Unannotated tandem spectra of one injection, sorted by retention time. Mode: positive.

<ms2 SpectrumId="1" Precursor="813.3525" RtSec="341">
<mz_values>155.089 169.103 184.065 189.125 285.844 311.202 344.123 419.187 430.698 433.267 439.234 521.584 680.975 692.340 751.363 753.323 754.332 755.362 757.461 811.353 811.397 813.350</mz_values>
<intensity_values>7 12 8 7 10 10 7 12 7 7 7 7 7 7 11 15 14 7 7 21 27 100</intensity_values>
</ms2>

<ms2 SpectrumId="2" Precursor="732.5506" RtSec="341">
<mz_values>103.058 117.091 197.131 203.056 211.114 231.140 309.220 369.132 371.164 419.182 490.264 493.299 510.281 657.317 713.352 715.530 723.319 728.372 729.369 729.451 730.397 732.559</mz_values>
<intensity_values>27 35 27 23 28 22 33 45 23 22 25 23 30 28 29 33 28 24 43 44 25 100</intensity_values>
</ms2>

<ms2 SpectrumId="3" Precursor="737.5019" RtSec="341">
<mz_values>102.071 129.071 133.101 184.072 203.019 297.187 493.319 531.316 548.303 550.351 619.288 648.456 657.316 658.310 699.064 733.718 734.360 734.437 735.035 735.313 735.472 737.503</mz_values>
<intensity_values>2 2 2 1 1 4 2 2 1 2 2 2 2 2 2 2 3 2 2 1 2 100</intensity_values>
</ms2>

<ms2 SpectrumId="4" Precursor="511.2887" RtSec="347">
<mz_values>91.050 121.099 133.088 143.080 173.135 187.138 236.172 252.037 257.189 270.144 311.125 340.136 363.055 365.080 383.135 406.763 419.168 439.689 449.217 450.262 509.244 511.286</mz_values>
<intensity_values>4 4 5 4 4 7 5 4 5 4 4 5 5 5 5 6 4 4 7 4 19 100</intensity_values>
</ms2>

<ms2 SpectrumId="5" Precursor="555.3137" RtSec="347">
<mz_values>87.045 95.051 111.060 156.073 159.115 171.114 177.127 179.144 183.022 195.132 203.127 210.141 213.163 228.036 271.152 293.207 363.216 375.270 435.242 495.249 532.198 555.315</mz_values>
<intensity_values>6 6 7 5 9 7 5 5 6 6 8 7 5 6 7 6 6 6 11 8 5 100</intensity_values>
</ms2>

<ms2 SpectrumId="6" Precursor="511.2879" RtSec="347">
<mz_values>85.100 95.049 119.080 185.005 201.163 240.152 247.170 269.161 333.200 389.229 393.232 401.170 433.205 435.180 449.252 463.265 465.818 470.183 489.226 509.246 509.312 511.288</mz_values>
<intensity_values>3 3 5 3 4 3 3 3 3 5 4 4 3 4 4 3 8 3 4 24 8 100</intensity_values>
</ms2>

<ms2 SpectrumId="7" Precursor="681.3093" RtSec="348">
<mz_values>85.100 92.056 123.118 145.097 199.005 271.170 295.115 341.217 359.229 381.211 428.244 441.228 501.253 502.208 503.271 561.268 621.293 622.285 678.411 679.386 679.462 681.313</mz_values>
<intensity_values>8 4 5 5 4 6 4 7 7 10 4 8 7 4 9 20 7 4 5 4 6 100</intensity_values>
</ms2>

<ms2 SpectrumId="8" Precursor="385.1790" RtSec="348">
<mz_values>81.072 91.054 92.057 105.071 189.164 201.039 212.012 217.190 240.984 265.199 278.226 309.205 342.211 349.273 368.292 383.159 383.308 385.177</mz_values>
<intensity_values>12 8 9 6 8 5 8 7 6 9 7 8 6 5 7 14 8 100</intensity_values>
</ms2>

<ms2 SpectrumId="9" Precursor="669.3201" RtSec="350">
<mz_values>113.061 129.067 144.077 162.144 171.016 227.176 309.186 327.194 341.214 341.252 345.212 359.220 488.274 489.239 548.292 549.264 607.314 608.322 609.288 610.279 667.329 669.312</mz_values>
<intensity_values>6 7 13 6 7 15 7 13 17 9 10 12 8 7 8 8 17 9 19 14 47 100</intensity_values>
</ms2>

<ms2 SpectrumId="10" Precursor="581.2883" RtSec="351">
<mz_values>117.080 124.082 132.091 145.099 166.089 168.108 177.110 201.161 215.808 249.046 261.186 403.207 461.258 463.223 501.266 504.286 521.275 523.252 532.850 535.290 550.772 581.296</mz_values>
<intensity_values>10 21 9 19 15 12 29 53 10 10 12 11 15 12 12 10 23 13 9 9 13 100</intensity_values>
</ms2>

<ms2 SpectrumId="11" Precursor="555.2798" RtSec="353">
<mz_values>81.069 95.088 102.069 117.066 147.118 171.137 177.128 181.028 190.109 195.146 233.191 375.208 433.279 435.229 475.364 491.592 495.251 496.262 515.316 552.306 553.294 555.282</mz_values>
<intensity_values>4 6 5 4 8 5 7 5 5 6 5 6 6 5 5 5 19 5 6 5 7 100</intensity_values>
</ms2>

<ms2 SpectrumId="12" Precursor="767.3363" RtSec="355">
<mz_values>97.099 143.085 166.094 168.096 191.111 210.030 211.153 215.129 243.133 251.046 325.214 326.220 385.234 467.237 527.271 587.278 647.312 707.322 709.320 727.339 728.344 765.363</mz_values>
<intensity_values>32 35 34 33 35 38 34 46 42 32 49 56 46 90 70 60 51 100 36 35 33 33</intensity_values>
</ms2>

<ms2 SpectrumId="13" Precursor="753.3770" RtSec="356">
<mz_values>123.113 159.114 180.135 253.193 311.233 333.222 386.218 514.293 515.260 517.278 573.302 575.288 635.304 636.314 671.485 673.345 693.344 694.344 695.324 705.980 751.370 753.377</mz_values>
<intensity_values>12 12 12 32 18 11 15 18 11 17 20 17 22 14 15 22 44 11 45 27 29 100</intensity_values>
</ms2>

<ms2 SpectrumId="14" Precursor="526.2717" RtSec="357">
<mz_values>119.083 121.101 133.097 135.113 147.113 177.108 203.177 285.183 345.204 384.259 403.241 405.225 411.159 463.279 464.267 465.247 466.249 467.244 511.386 523.291 524.295 526.271</mz_values>
<intensity_values>7 8 6 5 8 6 19 12 24 5 7 46 5 7 7 80 24 10 9 27 12 100</intensity_values>
</ms2>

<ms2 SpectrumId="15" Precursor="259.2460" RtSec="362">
<mz_values>86.060 90.057 212.238 213.239 230.247 231.251 240.231 241.236 259.246</mz_values>
<intensity_values>4 3 21 4 100 22 50 10 69</intensity_values>
</ms2>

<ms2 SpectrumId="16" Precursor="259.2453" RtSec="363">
<mz_values>90.054 212.238 230.247 231.250 240.232 241.237 259.244</mz_values>
<intensity_values>4 20 100 21 41 10 55</intensity_values>
</ms2>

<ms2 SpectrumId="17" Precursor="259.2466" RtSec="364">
<mz_values>85.102 212.237 230.249 231.253 240.233 241.236 259.245</mz_values>
<intensity_values>6 10 100 13 29 6 33</intensity_values>
</ms2>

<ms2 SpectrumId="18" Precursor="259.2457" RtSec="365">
<mz_values>212.241 213.242 230.248 231.253 240.232 241.236 259.245</mz_values>
<intensity_values>6 4 100 21 43 5 29</intensity_values>
</ms2>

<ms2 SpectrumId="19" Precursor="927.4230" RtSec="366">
<mz_values>147.121 159.118 211.148 428.775 507.283 565.294 567.350 575.302 585.831 685.354 691.392 745.374 747.365 805.406 826.552 866.399 867.394 868.416 923.424 925.445 925.531 927.419</mz_values>
<intensity_values>10 8 10 7 9 9 6 8 7 11 6 7 10 9 14 6 28 6 15 50 7 100</intensity_values>
</ms2>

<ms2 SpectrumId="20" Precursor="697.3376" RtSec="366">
<mz_values>133.082 158.105 159.113 161.135 163.144 173.129 175.151 201.160 231.174 385.173 398.247 456.690 457.259 515.316 517.270 578.306 635.339 637.327 693.343 694.365 695.360 697.345</mz_values>
<intensity_values>5 7 8 5 7 6 7 5 7 6 8 6 6 6 16 7 21 24 6 14 70 100</intensity_values>
</ms2>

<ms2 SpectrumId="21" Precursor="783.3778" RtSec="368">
<mz_values>208.047 244.084 333.238 389.737 435.179 482.295 483.273 517.123 519.330 661.353 663.332 696.420 719.364 723.352 724.572 725.378 759.338 779.391 780.394 781.389 781.504 783.383</mz_values>
<intensity_values>9 7 7 7 9 9 16 8 12 11 11 8 7 15 8 9 8 17 17 54 13 100</intensity_values>
</ms2>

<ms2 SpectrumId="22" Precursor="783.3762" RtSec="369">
<mz_values>149.144 159.113 281.222 385.176 481.286 541.313 542.312 543.291 571.353 601.330 603.318 627.359 663.332 664.345 721.359 723.343 723.409 724.362 779.386 780.381 781.399 783.374</mz_values>
<intensity_values>8 8 7 7 9 11 8 22 7 6 12 8 6 7 9 17 6 7 16 19 48 100</intensity_values>
</ms2>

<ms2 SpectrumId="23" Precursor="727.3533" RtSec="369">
<mz_values>89.057 119.089 121.101 126.130 133.083 146.062 165.084 221.141 229.158 385.178 386.184 387.180 389.177 479.259 547.974 663.137 665.353 667.323 723.473 724.482 725.431 727.350</mz_values>
<intensity_values>9 19 9 9 33 9 10 23 12 100 33 32 12 9 10 11 10 25 32 19 26 65</intensity_values>
</ms2>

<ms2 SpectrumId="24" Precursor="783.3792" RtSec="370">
<mz_values>129.070 131.083 133.106 183.117 239.176 361.245 421.265 525.319 539.299 543.294 601.339 603.321 663.326 702.373 722.394 723.348 724.343 779.376 780.417 781.333 781.393 783.377</mz_values>
<intensity_values>6 6 6 6 5 5 5 5 5 7 9 8 16 5 5 12 5 6 5 5 44 100</intensity_values>
</ms2>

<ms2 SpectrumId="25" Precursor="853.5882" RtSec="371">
<mz_values>95.084 118.096 119.047 133.088 144.079 178.125 185.134 353.217 370.247 385.180 433.209 511.665 692.380 733.337 793.385 794.465 850.522 850.607 851.063 851.414 851.621 853.587</mz_values>
<intensity_values>3 2 3 3 3 4 3 3 2 6 3 3 3 4 3 3 3 3 3 3 3 100</intensity_values>
</ms2>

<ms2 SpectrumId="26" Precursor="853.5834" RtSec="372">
<mz_values>117.090 148.060 157.105 176.126 237.168 239.167 248.128 492.288 505.304 541.285 554.308 556.858 633.333 697.331 735.392 793.367 794.348 795.378 849.636 850.641 851.601 853.587</mz_values>
<intensity_values>4 2 3 3 3 3 4 4 2 3 2 3 3 3 4 4 3 4 3 3 3 100</intensity_values>
</ms2>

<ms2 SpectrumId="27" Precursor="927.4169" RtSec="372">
<mz_values>185.130 186.076 194.100 209.137 227.179 250.166 306.236 365.243 625.341 685.379 687.333 747.355 807.366 808.393 865.408 867.403 868.414 923.473 924.494 925.437 925.588 927.419</mz_values>
<intensity_values>5 7 5 6 5 6 5 8 5 5 9 6 6 6 7 15 15 7 5 22 8 100</intensity_values>
</ms2>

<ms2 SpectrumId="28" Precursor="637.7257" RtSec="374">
<mz_values>85.099 89.058 102.068 117.088 127.147 133.086 166.087 177.112 188.100 243.151 247.204 254.144 287.166 291.232 333.217 407.207 451.236 630.400 630.727 635.342 636.071 637.729</mz_values>
<intensity_values>38 88 21 24 22 91 41 47 27 27 30 22 23 39 27 28 33 20 23 31 100 93</intensity_values>
</ms2>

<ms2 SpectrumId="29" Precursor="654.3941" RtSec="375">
<mz_values>85.100 87.043 89.058 133.085 144.076 155.097 165.089 177.111 188.103 210.118 247.203 254.144 291.230 407.211 451.229 495.256 647.070 651.082 651.341 652.397 652.732 654.387</mz_values>
<intensity_values>11 12 37 52 17 13 11 29 12 11 14 10 16 15 13 13 8 10 11 71 57 100</intensity_values>
</ms2>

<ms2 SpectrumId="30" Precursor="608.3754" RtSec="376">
<mz_values>85.099 89.058 124.081 133.085 144.078 165.090 166.091 177.112 188.104 199.125 221.136 232.130 291.229 311.202 407.203 451.228 495.254 551.283 601.046 602.695 606.720 608.375</mz_values>
<intensity_values>30 73 17 86 15 20 25 56 22 16 17 19 21 24 23 23 19 18 24 19 29 100</intensity_values>
</ms2>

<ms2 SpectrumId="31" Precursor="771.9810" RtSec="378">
<mz_values>87.042 89.059 121.063 124.080 133.086 144.077 165.090 166.090 177.111 199.127 221.140 243.151 247.205 265.163 291.231 407.201 451.227 760.464 760.973 768.984 769.488 769.987</mz_values>
<intensity_values>6 31 8 6 40 10 7 8 20 5 11 9 12 7 12 6 9 5 10 94 100 40</intensity_values>
</ms2>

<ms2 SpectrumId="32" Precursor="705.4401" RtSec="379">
<mz_values>87.043 89.058 117.089 121.065 131.069 133.086 147.081 155.098 175.094 177.112 199.126 221.137 243.153 247.207 265.165 291.231 335.256 407.205 694.433 694.936 702.944 703.449</mz_values>
<intensity_values>6 28 5 5 5 30 5 5 5 19 9 16 11 10 6 12 5 5 12 8 100 63</intensity_values>
</ms2>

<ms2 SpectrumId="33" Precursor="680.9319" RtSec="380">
<mz_values>85.100 87.043 89.058 121.064 133.084 144.076 155.099 165.090 177.111 221.139 243.151 247.206 265.167 291.230 407.201 451.228 669.946 672.415 672.923 678.456 678.958 680.931</mz_values>
<intensity_values>7 9 42 10 33 6 6 7 17 13 10 19 6 15 7 6 9 9 9 25 25 100</intensity_values>
</ms2>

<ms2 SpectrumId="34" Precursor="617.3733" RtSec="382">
<mz_values>85.100 89.058 121.064 133.085 165.092 177.111 199.123 221.139 227.203 243.151 245.938 247.207 291.232 331.956 393.973 540.007 606.380 606.880 607.382 614.893 615.398 617.372</mz_values>
<intensity_values>3 12 4 22 4 11 4 7 3 3 3 7 7 3 3 6 6 6 4 30 21 100</intensity_values>
</ms2>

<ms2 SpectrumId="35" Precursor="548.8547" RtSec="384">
<mz_values>85.101 87.042 89.058 90.064 121.063 133.085 165.092 177.112 188.104 199.124 210.114 221.140 232.127 247.207 289.194 291.229 311.205 477.271 537.858 540.342 540.844 548.853</mz_values>
<intensity_values>71 31 93 23 22 89 21 85 24 29 40 48 22 54 20 51 20 43 20 100 32 90</intensity_values>
</ms2>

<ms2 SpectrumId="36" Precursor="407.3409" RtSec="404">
<mz_values>89.060 90.062 91.062 98.103 127.151 128.072 133.085 151.145 159.096 169.202 177.110 195.112 214.230 239.148 257.244 258.249 264.033 301.266 349.239 384.747 389.384 407.337</mz_values>
<intensity_values>81 9 8 10 13 9 100 11 13 11 20 17 9 76 28 9 10 10 19 10 10 99</intensity_values>
</ms2>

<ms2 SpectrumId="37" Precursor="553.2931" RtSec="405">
<mz_values>87.041 89.059 109.102 113.135 119.089 147.114 159.114 161.135 211.939 228.140 231.210 232.211 307.237 313.215 433.250 491.296 493.275 494.287 504.340 550.327 551.321 553.296</mz_values>
<intensity_values>8 8 6 4 7 6 5 8 5 5 27 7 5 8 6 5 34 10 6 7 14 100</intensity_values>
</ms2>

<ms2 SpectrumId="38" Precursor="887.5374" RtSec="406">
<mz_values>131.073 133.083 149.095 183.100 187.145 248.222 276.173 349.119 407.284 437.432 467.311 505.353 703.358 709.386 759.349 767.421 802.435 813.433 883.602 884.597 885.556 887.535</mz_values>
<intensity_values>6 7 6 4 6 4 4 5 6 4 5 4 5 4 4 12 4 5 13 11 4 100</intensity_values>
</ms2>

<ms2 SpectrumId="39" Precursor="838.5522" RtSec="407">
<mz_values>89.061 164.919 241.194 247.208 291.234 479.320 539.347 541.333 596.366 597.362 599.357 659.405 719.403 775.430 776.408 779.404 834.479 835.456 835.611 836.444 836.994 838.559</mz_values>
<intensity_values>17 17 20 27 17 23 31 17 20 17 28 37 49 21 23 42 31 52 22 26 25 100</intensity_values>
</ms2>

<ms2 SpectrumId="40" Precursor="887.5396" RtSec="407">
<mz_values>87.046 111.082 128.155 225.175 247.211 291.261 403.192 462.771 501.807 513.308 535.241 590.042 724.159 767.413 827.430 839.411 883.463 883.581 884.601 885.501 885.577 887.546</mz_values>
<intensity_values>7 6 6 6 5 7 5 5 5 5 5 6 6 5 6 6 6 23 16 7 8 100</intensity_values>
</ms2>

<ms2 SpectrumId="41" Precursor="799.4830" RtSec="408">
<mz_values>121.102 133.085 173.136 184.066 188.107 202.103 218.124 247.209 309.268 320.702 442.325 501.323 621.363 678.347 713.365 795.536 796.410 796.453 796.552 797.516 797.561 799.489</mz_values>
<intensity_values>5 5 4 5 5 3 3 5 3 3 5 3 4 4 8 26 4 4 21 5 12 100</intensity_values>
</ms2>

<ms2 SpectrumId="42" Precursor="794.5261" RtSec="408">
<mz_values>121.062 131.087 133.088 133.105 191.101 209.116 247.203 249.137 291.239 309.254 354.244 479.263 551.264 758.398 789.165 790.599 790.954 791.441 791.602 792.465 792.602 794.536</mz_values>
<intensity_values>17 17 11 10 16 14 21 19 15 14 12 11 10 10 12 25 11 12 11 20 14 100</intensity_values>
</ms2>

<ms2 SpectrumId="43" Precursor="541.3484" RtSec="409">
<mz_values>89.059 124.081 133.086 166.096 177.111 183.211 188.104 221.143 222.140 301.719 323.235 331.172 334.226 378.226 395.234 439.254 530.356 530.858 531.360 538.868 539.369 541.347</mz_values>
<intensity_values>11 4 9 3 11 3 5 3 3 3 4 3 2 2 2 4 7 8 6 10 7 100</intensity_values>
</ms2>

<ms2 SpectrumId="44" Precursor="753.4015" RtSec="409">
<mz_values>133.085 149.134 233.136 247.203 454.301 513.323 573.356 631.386 633.355 635.375 669.357 691.398 692.403 693.389 694.379 695.386 749.403 750.429 750.505 751.425 751.513 753.403</mz_values>
<intensity_values>7 4 4 5 9 17 8 7 16 5 5 5 9 19 8 7 5 6 18 33 47 100</intensity_values>
</ms2>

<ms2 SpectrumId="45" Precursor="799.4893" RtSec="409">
<mz_values>87.044 133.086 150.129 184.073 228.096 242.294 287.143 456.797 471.796 555.403 683.379 703.488 719.921 735.465 795.394 795.461 795.542 796.440 796.548 797.426 797.551 799.485</mz_values>
<intensity_values>5 7 4 9 4 5 4 4 4 4 6 4 4 4 4 7 29 6 27 5 9 100</intensity_values>
</ms2>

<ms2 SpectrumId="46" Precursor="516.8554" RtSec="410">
<mz_values>81.030 85.101 89.058 90.063 102.068 117.089 133.087 166.094 177.114 188.102 210.116 232.132 254.142 276.157 377.214 414.758 417.240 506.368 508.344 508.842 509.341 516.855</mz_values>
<intensity_values>27 34 100 16 20 39 42 41 53 24 33 20 26 29 15 25 43 29 70 44 21 68</intensity_values>
</ms2>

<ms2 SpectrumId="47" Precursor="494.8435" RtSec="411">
<mz_values>85.100 89.058 133.085 144.076 166.090 177.112 188.101 199.127 221.138 243.152 254.143 276.157 315.291 375.248 377.218 395.226 395.735 435.272 486.331 486.826 493.319 494.844</mz_values>
<intensity_values>17 100 38 20 11 31 29 20 24 14 25 13 15 33 12 27 18 31 66 26 32 18</intensity_values>
</ms2>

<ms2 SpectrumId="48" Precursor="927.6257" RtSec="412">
<mz_values>89.060 131.083 145.098 204.087 565.359 566.353 625.373 683.420 685.387 686.397 745.416 805.428 806.428 865.457 866.459 867.461 923.502 923.675 924.501 924.667 925.478 927.627</mz_values>
<intensity_values>3 2 2 3 4 4 5 3 4 2 5 4 4 7 3 2 7 10 7 7 60 100</intensity_values>
</ms2>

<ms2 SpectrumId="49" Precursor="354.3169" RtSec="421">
<mz_values>77.004 93.035 99.063 111.112 114.081 131.089 135.120 142.121 147.082 169.072 195.156 306.843 311.280 313.228 313.291 314.295 331.301 332.301 335.289 336.301 349.313 352.336</mz_values>
<intensity_values>28 9 8 8 6 24 17 7 16 8 8 6 7 9 22 18 100 27 11 20 12 8</intensity_values>
</ms2>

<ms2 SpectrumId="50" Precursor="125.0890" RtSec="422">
<mz_values>80.057</mz_values>
<intensity_values>100</intensity_values>
</ms2>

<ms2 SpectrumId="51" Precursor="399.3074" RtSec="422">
<mz_values>105.065 131.111 133.974 231.079 262.220 279.234 354.063 356.364 356.994 366.998 375.238 379.288 397.256 397.342 397.792 399.311</mz_values>
<intensity_values>4 3 2 2 2 3 3 1 2 2 2 3 2 2 3 100</intensity_values>
</ms2>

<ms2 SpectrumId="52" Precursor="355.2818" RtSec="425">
<mz_values>75.024 77.006 81.065 99.058 101.042 107.049 123.070 127.086 141.132 146.102 147.083 219.175 233.216 237.729 271.185 275.011 313.295 313.758 331.302 332.316 336.294 355.281</mz_values>
<intensity_values>4 3 2 2 4 1 2 2 2 2 5 1 2 2 2 1 4 3 22 2 2 100</intensity_values>
</ms2>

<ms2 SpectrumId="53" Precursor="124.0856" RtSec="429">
<mz_values>123.093 123.885 124.040 124.085</mz_values>
<intensity_values>11 3 4 100</intensity_values>
</ms2>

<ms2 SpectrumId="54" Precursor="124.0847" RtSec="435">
<mz_values>84.064 124.087</mz_values>
<intensity_values>4 100</intensity_values>
</ms2>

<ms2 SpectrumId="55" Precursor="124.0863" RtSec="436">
<mz_values>107.058 124.087</mz_values>
<intensity_values>4 100</intensity_values>
</ms2>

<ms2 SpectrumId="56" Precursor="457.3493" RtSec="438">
<mz_values>81.065 133.085 261.253 262.184 283.207 310.858 329.278 356.922 371.836 399.306 421.275 427.312 435.234 455.256 455.299 455.368 457.348</mz_values>
<intensity_values>3 2 2 1 1 3 1 3 3 2 3 2 2 2 6 2 100</intensity_values>
</ms2>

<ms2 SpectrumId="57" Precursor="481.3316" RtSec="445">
<mz_values>85.064 89.060 90.063 131.084 133.085 155.100 165.163 177.113 184.891 239.237 240.232 283.264 284.268 285.272 309.195 310.189 315.225 417.324 469.674 470.009 470.313 479.797</mz_values>
<intensity_values>4 18 4 4 31 5 3 6 4 5 4 100 28 4 4 3 3 5 7 4 4 5</intensity_values>
</ms2>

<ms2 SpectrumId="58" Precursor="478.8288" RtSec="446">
<mz_values>85.100 89.062 133.085 142.171 147.118 156.076 173.016 177.110 188.101 210.114 221.141 239.234 261.128 280.023 283.262 284.262 298.182 309.194 377.226 411.305 461.367 466.863</mz_values>
<intensity_values>5 24 14 6 5 6 5 21 5 10 6 5 4 6 100 12 8 7 7 5 6 5</intensity_values>
</ms2>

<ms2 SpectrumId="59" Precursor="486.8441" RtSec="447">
<mz_values>85.100 87.045 89.059 91.053 124.075 133.088 144.077 166.089 175.820 177.111 188.101 221.130 232.130 260.056 276.154 340.724 373.207 459.177 478.329 478.839 481.266 486.842</mz_values>
<intensity_values>43 60 75 34 35 95 34 89 35 36 85 40 46 37 47 42 75 37 100 36 42 45</intensity_values>
</ms2>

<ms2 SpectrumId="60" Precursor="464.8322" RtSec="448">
<mz_values>85.100 89.058 98.982 102.068 124.082 133.084 155.108 155.187 166.053 177.115 199.124 254.141 267.148 299.295 315.237 340.218 351.200 385.274 456.317 456.818 463.279 464.839</mz_values>
<intensity_values>12 48 13 13 22 100 17 17 14 17 17 17 13 15 19 18 23 17 48 22 13 14</intensity_values>
</ms2>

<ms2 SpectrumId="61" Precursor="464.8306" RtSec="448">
<mz_values>89.058 117.093 127.149 133.085 155.095 166.086 177.110 188.101 204.927 210.115 224.065 232.974 284.149 309.315 340.205 340.288 351.202 351.702 352.206 355.070 456.317 457.371</mz_values>
<intensity_values>100 30 23 75 37 28 95 31 21 74 21 24 27 23 23 21 98 52 25 25 89 28</intensity_values>
</ms2>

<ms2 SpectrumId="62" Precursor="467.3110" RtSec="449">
<mz_values>89.058 115.075 117.093 133.086 144.075 155.102 166.090 175.132 177.112 188.102 210.114 254.144 267.141 343.329 350.270 351.201 351.721 352.205 456.310 457.330 464.843 467.309</mz_values>
<intensity_values>11 3 4 7 3 6 4 3 10 3 3 5 5 3 3 6 4 3 3 4 6 100</intensity_values>
</ms2>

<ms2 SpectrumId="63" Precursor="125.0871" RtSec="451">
<mz_values>83.060 107.058</mz_values>
<intensity_values>100 85</intensity_values>
</ms2>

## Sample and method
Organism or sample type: Homo sapiens
Mass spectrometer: maXis
Study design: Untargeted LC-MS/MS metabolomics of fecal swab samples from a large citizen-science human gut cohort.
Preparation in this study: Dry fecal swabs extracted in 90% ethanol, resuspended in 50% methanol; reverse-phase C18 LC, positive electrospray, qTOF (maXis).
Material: feces
Extract: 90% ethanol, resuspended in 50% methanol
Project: AmericanGut3K dataset
MassIVE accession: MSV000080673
